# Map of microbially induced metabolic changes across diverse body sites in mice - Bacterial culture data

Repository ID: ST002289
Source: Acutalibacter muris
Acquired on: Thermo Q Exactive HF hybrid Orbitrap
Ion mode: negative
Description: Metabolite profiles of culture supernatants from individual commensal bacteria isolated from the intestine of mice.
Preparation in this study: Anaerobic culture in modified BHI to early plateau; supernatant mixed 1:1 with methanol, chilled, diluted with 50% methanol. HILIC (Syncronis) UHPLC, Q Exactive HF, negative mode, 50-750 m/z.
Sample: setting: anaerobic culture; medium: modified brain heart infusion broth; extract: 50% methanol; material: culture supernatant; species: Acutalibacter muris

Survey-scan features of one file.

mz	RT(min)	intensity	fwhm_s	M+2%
316.873	6.64	3.8e4	3	-
384.860	6.64	3.8e4	2	-
474.839	6.64	3.4e4	2	-
578.866	6.64	3.2e4	2	-
324.888	6.64	3.2e4	3	-
256.901	6.64	2.9e4	5	-
460.863	6.64	2.7e4	2	-
406.852	6.64	2.7e4	2	-
392.876	6.64	2.7e4	2	-
226.799	6.64	2.5e4	9	-
338.865	6.64	2.2e4	3	-
315.098	6.64	1.7e4	3	-
254.904	6.65	9.3e4	2	-
312.863	6.65	8.8e4	2	-
364.876	6.65	6.4e4	2	-
182.896	6.65	5.9e4	20	-
314.860	6.65	5.6e4	2	-
144.967	6.65	5.0e4	4	-
366.873	6.65	4.3e4	2	-
380.850	6.65	3.4e4	2	-
138.906	6.65	3.2e4	17	-
382.847	6.65	2.7e4	3	-
321.074	6.65	2.0e4	17	-
146.964	6.65	1.4e4	2	-
125.873	6.66	9.7e4	8	-
136.909	6.66	8.6e4	19	-
294.802	6.66	7.3e4	14	-
94.942	6.66	5.3e4	2	-
236.844	6.66	5.2e4	14	-
160.879	6.66	5.1e4	2	-
162.877	6.66	4.8e4	9	-
92.911	6.66	4.2e4	2	-
161.849	6.66	3.7e4	8	-
319.081	6.66	2.1e4	2	-
310.776	6.66	1.4e4	2	-
444.672	6.67	9.7e4	10	-
219.844	6.67	8.2e4	3	-
247.111	6.67	8.1e4	4	-
502.630	6.67	7.7e4	10	-
209.833	6.67	7.0e4	8	-
298.750	6.67	6.8e4	8	-
446.669	6.67	6.6e4	10	-
120.927	6.67	6.6e4	16	-
500.633	6.67	6.0e4	10	-
418.661	6.67	5.8e4	8	-
398.693	6.67	5.7e4	9	-
474.622	6.67	5.3e4	7	-
127.870	6.67	4.4e4	8	-
256.820	6.67	4.2e4	2	-
536.575	6.67	4.1e4	8	-
532.581	6.67	3.7e4	6	-
354.758	6.67	3.2e4	14	-
297.099	6.67	2.6e4	4	-
265.849	6.67	2.4e4	4	-
406.681	6.67	2.2e4	9	-
92.934	6.67	1.9e4	2	-
308.779	6.67	1.7e4	13	-
497.944	6.67	1.7e4	9	-
218.800	6.67	1.7e4	9	-
305.069	6.67	1.6e4	2	-
432.638	6.67	1.6e4	8	-
92.920	6.67	1.6e4	13	-
105.957	6.67	1.4e4	4	-
334.716	6.67	1.3e4	6	-
94.930	6.67	1.2e4	4	-
300.747	6.68	1.2e5	8	-
92.944	6.68	1.1e5	8	-
458.649	6.68	9.2e4	8	-
442.675	6.68	8.3e4	9	-
360.703	6.68	7.1e4	7	-
462.643	6.68	7.0e4	8	-
358.706	6.68	6.5e4	8	-
416.664	6.68	5.8e4	7	-
476.619	6.68	5.7e4	8	-
391.137	6.68	3.5e4	5	-
166.836	6.68	3.5e4	5	-
562.585	6.68	3.4e4	10	-
332.749	6.68	3.2e4	7	-
304.741	6.68	3.1e4	7	-
590.539	6.68	2.7e4	8	-
355.161	6.68	2.7e4	5	-
184.831	6.68	2.5e4	7	-
286.139	6.68	2.3e4	10	-
480.614	6.68	1.6e4	5	-
636.518	6.68	1.6e4	10	-
267.846	6.68	1.6e4	2	-
472.625	6.68	1.5e4	8	-
199.752	6.68	1.5e4	5	-
177.859	6.68	1.5e4	7	-
451.965	6.68	1.5e4	5	-
490.596	6.68	1.5e4	2	-
437.719	6.68	1.4e4	4	-
632.524	6.68	1.4e4	7	-
511.920	6.68	1.3e4	8	-
222.794	6.68	1.3e4	4	-
203.889	6.68	1.3e4	2	-
618.547	6.68	1.1e4	8	-
330.752	6.69	1.1e5	10	-
388.710	6.69	6.9e4	10	-
274.791	6.69	5.0e4	10	-
